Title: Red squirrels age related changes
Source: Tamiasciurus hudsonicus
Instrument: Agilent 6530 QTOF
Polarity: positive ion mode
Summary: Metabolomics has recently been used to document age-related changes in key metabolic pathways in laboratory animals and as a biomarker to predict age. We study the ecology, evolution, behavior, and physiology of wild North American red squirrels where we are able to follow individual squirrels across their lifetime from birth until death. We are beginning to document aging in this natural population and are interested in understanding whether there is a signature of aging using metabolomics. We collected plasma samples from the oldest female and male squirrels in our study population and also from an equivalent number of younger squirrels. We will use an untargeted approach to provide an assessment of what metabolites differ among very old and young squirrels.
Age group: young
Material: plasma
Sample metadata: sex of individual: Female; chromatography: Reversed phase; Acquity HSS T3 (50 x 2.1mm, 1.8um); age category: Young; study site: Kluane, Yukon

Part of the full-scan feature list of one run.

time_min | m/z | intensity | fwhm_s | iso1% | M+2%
22.62 | 444.748 | 2.2e3 | 7 | - | -
22.63 | 352.180 | 9.7e3 | 5 | - | -
22.63 | 443.333 | 9.5e3 | 2 | - | -
22.63 | 487.360 | 8.4e3 | 3 | - | -
22.63 | 309.240 | 8.0e3 | 4 | - | -
22.63 | 293.181 | 6.6e3 | 4 | - | -
22.63 | 358.694 | 4.4e3 | 4 | - | -
22.63 | 740.433 | 4.1e3 | 12 | 57 | -
22.63 | 532.376 | 3.0e3 | 3 | - | -
22.63 | 675.411 | 2.8e3 | 4 | - | -
22.63 | 458.746 | 2.7e3 | 11 | - | -
22.63 | 437.292 | 2.6e3 | 3 | - | -
22.63 | 681.425 | 2.6e3 | 4 | - | -
22.63 | 827.492 | 2.2e3 | 5 | - | -
22.64 | 531.379 | 1.0e4 | 4 | - | -
22.64 | 575.409 | 5.9e3 | 3 | - | -
22.64 | 752.444 | 5.5e3 | 4 | 50 | -
22.64 | 784.465 | 4.1e3 | 11 | - | -
22.64 | 906.537 | 4.0e3 | 7 | - | -
22.64 | 858.515 | 3.9e3 | 6 | 56 | -
22.64 | 273.667 | 3.4e3 | 2 | - | -
22.64 | 453.323 | 3.4e3 | 14 | - | -
22.64 | 450.751 | 3.3e3 | 11 | - | -
22.64 | 140.961 | 3.2e3 | 6 | - | -
22.64 | 331.672 | 2.7e3 | 3 | - | -
22.64 | 925.520 | 2.7e3 | 11 | - | -
22.64 | 365.696 | 2.6e3 | 3 | 60 | -
22.64 | 451.752 | 2.3e3 | 8 | - | -
22.64 | 799.459 | 2.1e3 | 11 | - | -
22.65 | 760.466 | 8.2e3 | 10 | 48 | -
22.65 | 898.520 | 6.4e3 | 11 | 59 | -
22.65 | 366.695 | 6.0e3 | 3 | 65 | -
22.65 | 619.436 | 4.6e3 | 2 | - | -
22.65 | 555.336 | 4.1e3 | 3 | - | -
22.65 | 816.501 | 4.1e3 | 6 | 62 | -
22.65 | 802.470 | 3.9e3 | 12 | - | -
22.65 | 592.389 | 3.1e3 | 4 | - | -
22.65 | 147.953 | 2.9e3 | 25 | - | -
22.65 | 443.750 | 2.8e3 | 14 | - | -
22.65 | 185.112 | 2.8e3 | 4 | - | -
22.65 | 822.518 | 2.5e3 | 6 | - | -
22.65 | 755.441 | 2.5e3 | 4 | - | -
22.65 | 475.317 | 2.4e3 | 4 | - | -
22.65 | 739.459 | 2.1e3 | 3 | - | -
22.65 | 609.000 | 2.1e3 | 12 | - | -
22.66 | 606.413 | 9.5e3 | 4 | - | -
22.66 | 304.262 | 8.9e3 | 3 | - | -
22.66 | 876.528 | 8.8e3 | 11 | 47 | -
22.66 | 879.739 | 7.2e3 | 13 | - | -
22.66 | 908.529 | 6.2e3 | 13 | - | -
22.66 | 770.452 | 5.7e3 | 14 | - | -
22.66 | 347.666 | 5.5e3 | 2 | - | -
22.66 | 890.536 | 5.2e3 | 11 | 49 | -
22.66 | 874.527 | 4.4e3 | 10 | 53 | -
22.66 | 893.532 | 3.5e3 | 14 | - | -
22.66 | 127.961 | 3.4e3 | 10 | - | -
22.66 | 710.439 | 3.2e3 | 2 | - | -
22.66 | 759.454 | 3.2e3 | 12 | - | -
22.66 | 751.491 | 3.0e3 | 2 | - | -
22.66 | 365.268 | 3.0e3 | 5 | - | -
22.66 | 449.743 | 2.8e3 | 11 | - | -
22.66 | 940.534 | 2.8e3 | 11 | 60 | 104
22.66 | 628.390 | 2.7e3 | 2 | - | -
22.66 | 395.278 | 2.6e3 | 2 | - | -
22.66 | 796.465 | 2.4e3 | 2 | - | -
22.66 | 139.983 | 2.3e3 | 28 | - | -
22.66 | 459.258 | 2.3e3 | 5 | - | -
22.66 | 881.740 | 2.3e3 | 3 | - | -
22.66 | 765.471 | 2.2e3 | 5 | - | -
22.66 | 950.536 | 2.1e3 | 7 | - | -
22.66 | 632.392 | 7.3e3 | 7 | 45 | -
22.66 | 299.259 | 6.4e3 | 4 | - | -
22.66 | 834.530 | 5.7e3 | 4 | 59 | -
22.66 | 113.060 | 5.6e3 | 3 | - | -
22.66 | 457.265 | 5.3e3 | 3 | - | -
22.66 | 914.542 | 4.4e3 | 4 | - | -
22.66 | 842.517 | 4.3e3 | 4 | - | -
22.66 | 812.508 | 4.3e3 | 3 | 56 | -
22.66 | 775.467 | 3.3e3 | 3 | - | -
22.66 | 946.544 | 2.4e3 | 12 | - | -
22.66 | 144.067 | 2.2e3 | 7 | - | -
22.66 | 465.295 | 2.1e3 | 3 | - | -
22.67 | 664.423 | 1.3e4 | 3 | 33 | -
22.67 | 379.282 | 1.2e4 | 3 | 24 | -
22.67 | 684.416 | 1.1e4 | 6 | - | -
22.67 | 610.406 | 8.7e3 | 3 | - | -
22.67 | 736.457 | 4.5e3 | 11 | - | -
22.67 | 599.356 | 4.1e3 | 10 | - | -
22.67 | 376.318 | 4.0e3 | 2 | - | -
22.67 | 699.430 | 3.7e3 | 5 | - | -
22.67 | 339.287 | 3.4e3 | 2 | - | -
22.67 | 600.361 | 3.3e3 | 4 | - | -
22.67 | 648.392 | 3.3e3 | 4 | - | -
22.67 | 840.540 | 2.8e3 | 3 | - | -
22.67 | 634.413 | 2.5e3 | 4 | - | -
22.68 | 662.601 | 5.3e3 | 3 | - | -
22.68 | 401.189 | 2.6e3 | 3 | - | -
22.69 | 562.327 | 4.4e3 | 3 | - | -
22.69 | 614.342 | 4.2e3 | 3 | - | -
22.69 | 310.163 | 2.9e3 | 3 | - | -
22.69 | 289.151 | 2.6e3 | 2 | - | -
22.69 | 564.326 | 2.1e3 | 2 | - | -
22.70 | 291.647 | 9.5e3 | 4 | 35 | -
22.70 | 805.022 | 8.7e3 | 2 | 102 | -
22.70 | 289.649 | 7.1e3 | 4 | 39 | -
22.70 | 312.160 | 7.0e3 | 3 | 34 | -
22.70 | 685.437 | 6.9e3 | 4 | 67 | -
22.70 | 808.028 | 5.0e3 | 2 | - | -
22.70 | 814.010 | 4.4e3 | 2 | 132 | -
22.70 | 104.107 | 3.9e3 | 6 | - | -
22.70 | 563.324 | 3.5e3 | 2 | - | -
22.70 | 815.009 | 3.1e3 | 2 | - | -
22.70 | 551.830 | 3.0e3 | 2 | - | -
22.70 | 873.052 | 2.6e3 | 3 | - | -
22.70 | 863.029 | 2.2e3 | 2 | - | -
22.71 | 504.309 | 9.3e3 | 3 | 28 | -
22.71 | 619.298 | 8.3e3 | 5 | - | -
22.71 | 592.361 | 6.0e3 | 3 | 69 | -
22.71 | 778.482 | 5.8e3 | 6 | 47 | -
22.71 | 601.349 | 4.9e3 | 3 | 59 | -
22.71 | 620.312 | 3.8e3 | 3 | - | -
22.71 | 602.350 | 3.6e3 | 2 | - | -
22.71 | 947.608 | 3.1e3 | 2 | - | -
22.71 | 694.927 | 2.6e3 | 3 | 64 | -
22.71 | 854.037 | 2.4e3 | 3 | - | -
22.71 | 950.123 | 2.3e3 | 2 | - | -
22.71 | 330.681 | 9.6e3 | 3 | 36 | -
22.71 | 339.669 | 6.8e3 | 2 | - | -
22.71 | 381.206 | 4.7e3 | 3 | - | -
22.71 | 580.359 | 3.0e3 | 3 | - | -
22.71 | 260.639 | 3.0e3 | 3 | - | -
22.72 | 432.748 | 5.9e3 | 4 | - | -
22.73 | 696.439 | 9.8e3 | 5 | 45 | -
22.73 | 760.476 | 8.6e3 | 9 | 56 | -
22.73 | 431.757 | 4.4e3 | 6 | - | -
22.73 | 273.256 | 4.3e3 | 3 | - | -
22.73 | 581.355 | 3.3e3 | 7 | - | -
22.73 | 424.758 | 2.5e3 | 4 | - | -
22.73 | 743.444 | 2.4e3 | 6 | - | -
22.74 | 660.417 | 8.0e3 | 7 | - | -
22.74 | 421.782 | 7.3e3 | 3 | 58 | -
22.74 | 374.707 | 6.2e3 | 4 | 42 | -
22.74 | 786.488 | 4.4e3 | 5 | - | -
22.74 | 790.502 | 4.3e3 | 4 | - | -
22.74 | 713.428 | 4.0e3 | 7 | - | -
22.74 | 383.694 | 3.7e3 | 2 | - | -
22.74 | 840.532 | 3.4e3 | 2 | - | -
22.74 | 457.336 | 2.8e3 | 3 | - | -
22.74 | 496.352 | 2.5e3 | 3 | - | -
22.74 | 441.744 | 2.4e3 | 13 | - | -
22.74 | 785.472 | 2.2e3 | 10 | - | -
22.75 | 862.554 | 1.2e4 | 33 | 55 | 68
22.75 | 882.523 | 1.2e4 | 4 | 68 | -
22.75 | 712.440 | 1.1e4 | 4 | - | -
22.75 | 305.246 | 1.1e4 | 4 | 27 | -
22.75 | 782.465 | 1.0e4 | 4 | 43 | -
22.75 | 690.438 | 9.8e3 | 5 | 51 | -
22.75 | 351.252 | 9.4e3 | 3 | - | -
22.75 | 357.295 | 7.4e3 | 2 | - | -
22.75 | 788.502 | 5.6e3 | 4 | - | -
22.75 | 776.482 | 5.3e3 | 7 | - | -
22.75 | 569.351 | 3.4e3 | 2 | - | -
22.75 | 661.431 | 3.3e3 | 2 | - | -
22.75 | 777.476 | 3.1e3 | 4 | - | -
22.75 | 684.426 | 2.9e3 | 4 | - | -
22.75 | 752.464 | 2.7e3 | 6 | - | -
22.75 | 775.485 | 2.6e3 | 6 | - | -
22.75 | 434.252 | 2.5e3 | 4 | - | -
22.76 | 726.438 | 1.2e4 | 4 | 53 | 39
22.76 | 860.541 | 1.2e4 | 6 | 51 | -
22.76 | 822.547 | 9.6e3 | 3 | 55 | -
22.76 | 160.101 | 8.4e3 | 4 | - | -
22.76 | 762.481 | 7.8e3 | 5 | 46 | 56
22.76 | 376.174 | 7.7e3 | 3 | - | -
22.76 | 924.556 | 7.4e3 | 17 | 59 | -
22.76 | 654.400 | 7.2e3 | 3 | 48 | 84
22.76 | 842.528 | 7.1e3 | 8 | 54 | -
22.76 | 740.446 | 6.9e3 | 5 | 49 | 80
22.76 | 800.475 | 6.7e3 | 9 | 53 | -
22.76 | 263.237 | 6.4e3 | 3 | - | -
22.76 | 716.444 | 6.1e3 | 6 | - | -
22.76 | 768.467 | 5.8e3 | 4 | 51 | 102
22.76 | 744.462 | 5.6e3 | 4 | - | -
22.76 | 365.200 | 5.1e3 | 3 | - | -
22.76 | 636.422 | 5.0e3 | 4 | - | -
22.76 | 766.476 | 5.0e3 | 5 | 55 | -
22.76 | 360.220 | 4.7e3 | 3 | - | -
22.76 | 750.472 | 4.3e3 | 7 | - | -
22.76 | 738.444 | 4.2e3 | 4 | 47 | -
22.76 | 393.294 | 3.5e3 | 2 | - | -
22.76 | 794.467 | 3.5e3 | 3 | - | -
22.76 | 796.492 | 3.4e3 | 7 | - | -
22.76 | 646.401 | 3.3e3 | 2 | - | -
22.76 | 798.484 | 3.1e3 | 2 | - | -
22.76 | 550.626 | 3.0e3 | 3 | - | -
22.76 | 451.295 | 2.6e3 | 2 | - | -
22.76 | 786.591 | 2.6e3 | 3 | - | -
22.76 | 892.555 | 1.3e4 | 6 | 52 | -
22.76 | 866.528 | 1.2e4 | 9 | 56 | -
22.76 | 436.769 | 1.2e4 | 5 | 63 | -
22.76 | 362.191 | 1.1e4 | 4 | - | -
22.76 | 898.538 | 1.1e4 | 4 | 50 | -
22.76 | 369.348 | 1.1e4 | 4 | - | -
22.76 | 391.284 | 1.0e4 | 3 | - | -
22.76 | 658.413 | 7.8e3 | 3 | 44 | -
22.76 | 665.433 | 7.4e3 | 4 | - | -
22.76 | 303.227 | 6.8e3 | 4 | - | -
22.76 | 180.614 | 6.4e3 | 4 | - | -
22.76 | 689.447 | 6.4e3 | 4 | - | -
22.76 | 920.548 | 6.2e3 | 10 | 58 | -
22.76 | 366.192 | 6.0e3 | 4 | 37 | -
22.76 | 859.558 | 5.6e3 | 7 | - | -
22.76 | 330.165 | 5.6e3 | 3 | - | -
22.76 | 341.162 | 5.4e3 | 3 | - | -
22.76 | 916.550 | 5.2e3 | 6 | - | -
22.76 | 445.758 | 5.0e3 | 5 | 56 | -
22.76 | 334.171 | 4.0e3 | 3 | - | -
22.76 | 796.481 | 3.7e3 | 6 | - | -
22.76 | 715.440 | 3.6e3 | 6 | - | -
22.76 | 668.432 | 3.0e3 | 5 | - | -
22.76 | 621.416 | 3.0e3 | 2 | - | -
22.76 | 445.268 | 3.0e3 | 2 | - | -
22.76 | 615.400 | 3.0e3 | 2 | - | -
22.76 | 323.257 | 2.7e3 | 3 | - | -
22.76 | 635.412 | 2.2e3 | 4 | - | -
22.77 | 724.454 | 6.7e3 | 10 | 50 | -
22.77 | 687.430 | 6.5e3 | 7 | - | -
22.77 | 938.558 | 5.0e3 | 20 | - | -
22.77 | 682.427 | 5.0e3 | 4 | 62 | -
22.77 | 444.760 | 4.3e3 | 4 | - | -
22.77 | 947.565 | 3.1e3 | 7 | - | -
22.77 | 937.549 | 2.7e3 | 8 | - | -
22.77 | 903.731 | 2.6e3 | 5 | - | -
22.77 | 935.547 | 2.3e3 | 12 | - | -
22.77 | 795.481 | 2.3e3 | 4 | - | -
22.77 | 841.533 | 2.1e3 | 7 | - | -
22.78 | 756.473 | 1.0e4 | 3 | 52 | -
22.78 | 634.420 | 5.3e3 | 5 | - | -
22.78 | 853.707 | 4.4e3 | 4 | - | -
22.78 | 813.531 | 4.1e3 | 7 | - | -
22.78 | 802.496 | 4.0e3 | 3 | - | -
22.78 | 961.560 | 2.7e3 | 15 | - | -
22.78 | 948.552 | 2.5e3 | 16 | - | -
22.78 | 803.490 | 2.3e3 | 8 | - | -
22.79 | 758.464 | 1.2e4 | 5 | 41 | -
22.79 | 736.475 | 6.5e3 | 3 | 47 | -
22.79 | 958.552 | 3.4e3 | 16 | 63 | -
22.79 | 962.557 | 3.1e3 | 23 | - | -
22.79 | 950.548 | 2.2e3 | 10 | - | -
22.79 | 453.755 | 2.1e3 | 7 | - | -
22.80 | 459.267 | 7.0e3 | 4 | - | -
22.80 | 909.558 | 6.4e3 | 16 | - | -
22.80 | 946.561 | 5.4e3 | 12 | - | -
22.80 | 790.536 | 4.6e3 | 3 | - | -
22.80 | 815.540 | 4.6e3 | 5 | - | -
22.80 | 435.762 | 3.7e3 | 7 | 64 | -
22.80 | 444.756 | 3.6e3 | 9 | - | -
22.80 | 473.266 | 3.2e3 | 6 | - | -
22.80 | 555.367 | 3.1e3 | 3 | - | -
22.80 | 934.547 | 3.1e3 | 14 | - | -
22.80 | 366.266 | 3.1e3 | 4 | - | -
22.80 | 450.755 | 2.9e3 | 9 | - | -
22.80 | 766.491 | 2.6e3 | 4 | - | -
22.80 | 444.257 | 2.6e3 | 5 | - | -
22.81 | 876.547 | 1.2e4 | 8 | 56 | -
22.81 | 677.472 | 7.0e3 | 2 | - | -
22.81 | 459.271 | 5.8e3 | 5 | - | -
22.81 | 471.284 | 3.5e3 | 2 | - | -
22.81 | 939.558 | 3.1e3 | 18 | - | -
22.81 | 471.756 | 3.1e3 | 18 | - | -
22.81 | 952.546 | 2.9e3 | 19 | 72 | -
22.81 | 474.758 | 2.8e3 | 9 | - | -
22.81 | 504.338 | 2.7e3 | 5 | - | -
22.81 | 606.404 | 2.3e3 | 3 | - | -
22.81 | 472.265 | 2.3e3 | 5 | - | -
22.81 | 438.771 | 2.3e3 | 2 | - | -
22.81 | 644.403 | 2.1e3 | 3 | - | -
22.81 | 545.403 | 1.2e4 | 3 | - | -
22.81 | 817.671 | 1.1e4 | 4 | 55 | -
22.81 | 589.428 | 9.7e3 | 3 | 41 | -
22.81 | 722.453 | 7.7e3 | 8 | 47 | -
22.81 | 273.258 | 7.5e3 | 3 | - | -
22.81 | 922.562 | 7.1e3 | 18 | 61 | -
22.81 | 633.456 | 7.0e3 | 3 | - | -
22.81 | 798.502 | 3.0e3 | 5 | - | -
22.81 | 188.978 | 2.7e3 | 3 | - | -
22.81 | 584.469 | 2.6e3 | 2 | - | -
22.81 | 784.496 | 2.5e3 | 3 | - | -
22.81 | 923.718 | 2.3e3 | 7 | - | -
22.81 | 456.269 | 2.1e3 | 4 | - | -
22.82 | 652.421 | 1.0e4 | 3 | 41 | -
22.82 | 944.555 | 6.7e3 | 15 | 59 | -
22.82 | 682.458 | 6.4e3 | 3 | 47 | -
22.82 | 960.559 | 4.7e3 | 15 | - | -
22.82 | 754.458 | 4.6e3 | 10 | - | -
22.82 | 185.988 | 3.2e3 | 27 | - | -
22.82 | 646.409 | 3.0e3 | 7 | - | -
22.82 | 481.758 | 2.6e3 | 6 | - | -
22.82 | 139.985 | 2.5e3 | 5 | - | -
22.83 | 750.489 | 7.5e3 | 4 | 45 | -
22.83 | 760.486 | 5.6e3 | 5 | - | -
22.83 | 940.555 | 5.1e3 | 19 | 58 | -
22.83 | 366.709 | 4.7e3 | 3 | - | -
22.83 | 443.754 | 3.7e3 | 8 | - | -
22.83 | 738.445 | 3.2e3 | 3 | - | -
22.83 | 367.715 | 3.2e3 | 3 | - | -
22.83 | 147.953 | 2.9e3 | 6 | - | -
22.83 | 841.532 | 2.4e3 | 2 | - | -
22.83 | 144.065 | 2.4e3 | 5 | - | -
22.84 | 772.477 | 9.6e3 | 10 | 51 | -
22.84 | 750.484 | 7.6e3 | 7 | 45 | -
22.84 | 182.971 | 4.8e3 | 14 | - | -
22.84 | 818.525 | 3.9e3 | 7 | - | -
22.84 | 820.527 | 3.7e3 | 9 | 56 | -
22.84 | 335.259 | 3.4e3 | 4 | - | -
22.84 | 434.757 | 3.4e3 | 5 | - | -
22.84 | 954.554 | 3.0e3 | 17 | - | -
22.84 | 188.980 | 2.9e3 | 4 | - | -
22.84 | 144.968 | 2.9e3 | 4 | - | -
22.84 | 927.732 | 2.7e3 | 14 | - | -
22.84 | 464.267 | 2.7e3 | 10 | - | -
22.84 | 480.755 | 2.7e3 | 5 | - | -
22.84 | 187.983 | 2.5e3 | 4 | - | -
22.84 | 559.327 | 2.2e3 | 3 | - | -
22.84 | 439.284 | 2.2e3 | 3 | - | -
22.84 | 159.000 | 2.1e3 | 4 | - | -
22.85 | 538.388 | 1.2e4 | 3 | 35 | -
22.85 | 930.562 | 1.0e4 | 17 | - | -
22.85 | 774.491 | 8.5e3 | 5 | - | -
22.85 | 560.367 | 7.2e3 | 4 | 47 | -
22.85 | 720.475 | 6.0e3 | 6 | - | -
22.85 | 706.458 | 5.4e3 | 11 | 52 | -
22.85 | 472.760 | 5.0e3 | 13 | - | -
22.85 | 736.463 | 4.7e3 | 4 | - | -
22.85 | 351.274 | 4.7e3 | 2 | - | -
22.85 | 473.760 | 3.7e3 | 12 | 63 | -
22.85 | 469.320 | 3.2e3 | 3 | - | -
22.85 | 421.747 | 3.2e3 | 4 | - | -
22.85 | 819.516 | 2.6e3 | 3 | - | -
22.85 | 356.697 | 2.6e3 | 4 | - | -
22.85 | 436.760 | 2.6e3 | 4 | - | -
22.85 | 458.759 | 2.6e3 | 7 | - | -
22.85 | 451.753 | 2.4e3 | 12 | - | -
22.85 | 135.926 | 2.3e3 | 4 | - | -
22.85 | 452.751 | 2.1e3 | 2 | - | -
22.85 | 213.640 | 2.1e3 | 3 | - | -
22.86 | 430.768 | 6.0e3 | 8 | - | -
22.86 | 464.762 | 5.0e3 | 17 | - | -
22.86 | 442.752 | 4.2e3 | 15 | - | -
22.86 | 941.544 | 3.0e3 | 7 | - | -
22.86 | 923.703 | 2.6e3 | 4 | - | -
22.86 | 205.987 | 2.2e3 | 6 | - | -
22.86 | 449.760 | 2.2e3 | 5 | - | -
22.86 | 903.740 | 3.0e3 | 5 | - | -
22.86 | 557.318 | 2.3e3 | 3 | - | -
22.87 | 776.514 | 8.0e3 | 3 | 53 | -
22.87 | 662.438 | 7.5e3 | 4 | 39 | -
22.87 | 374.726 | 6.9e3 | 3 | - | -
22.87 | 824.564 | 5.7e3 | 5 | - | -
22.87 | 608.425 | 5.2e3 | 3 | - | -
22.87 | 305.245 | 4.3e3 | 3 | - | -
22.87 | 463.757 | 4.0e3 | 13 | - | -
22.87 | 465.277 | 3.7e3 | 9 | - | -
22.87 | 758.492 | 3.6e3 | 4 | - | -
22.87 | 385.241 | 3.3e3 | 4 | - | -
22.87 | 729.457 | 3.1e3 | 6 | - | -
22.87 | 370.216 | 3.1e3 | 3 | - | -
22.87 | 931.740 | 2.9e3 | 4 | - | -
22.87 | 405.304 | 2.8e3 | 2 | - | -
22.87 | 880.006 | 2.5e3 | 10 | - | -
22.87 | 487.235 | 2.2e3 | 3 | - | -
22.87 | 968.542 | 2.1e3 | 6 | - | -
22.88 | 352.195 | 1.1e4 | 4 | - | -
22.88 | 861.563 | 1.1e4 | 5 | - | -
22.88 | 510.391 | 9.5e3 | 3 | - | -
22.88 | 379.275 | 8.9e3 | 4 | - | -
22.88 | 339.197 | 8.9e3 | 2 | - | -
22.88 | 532.373 | 8.8e3 | 3 | - | -
22.88 | 866.539 | 8.0e3 | 5 | 59 | -
22.88 | 341.203 | 7.9e3 | 4 | - | -
22.88 | 168.615 | 7.5e3 | 4 | - | -
22.88 | 399.220 | 7.0e3 | 4 | - | -
22.88 | 839.567 | 6.9e3 | 6 | - | -
22.88 | 920.558 | 6.3e3 | 13 | - | -
22.88 | 942.553 | 5.9e3 | 18 | 65 | -
22.88 | 744.478 | 5.1e3 | 3 | - | -
22.88 | 383.213 | 5.0e3 | 3 | - | -
22.88 | 936.550 | 4.8e3 | 19 | - | -
22.88 | 754.467 | 4.6e3 | 3 | 70 | -
22.88 | 393.296 | 4.4e3 | 8 | - | -
22.88 | 723.463 | 4.1e3 | 4 | - | -
22.88 | 375.233 | 4.0e3 | 3 | - | -
22.88 | 770.478 | 3.9e3 | 3 | - | -
22.88 | 313.169 | 3.2e3 | 3 | - | -
22.88 | 904.731 | 3.1e3 | 18 | - | -
22.88 | 882.737 | 3.0e3 | 11 | - | -
22.88 | 543.375 | 2.9e3 | 2 | - | -
22.88 | 784.475 | 2.8e3 | 3 | - | -
22.88 | 473.289 | 2.8e3 | 3 | - | -
22.88 | 794.516 | 2.7e3 | 3 | - | -
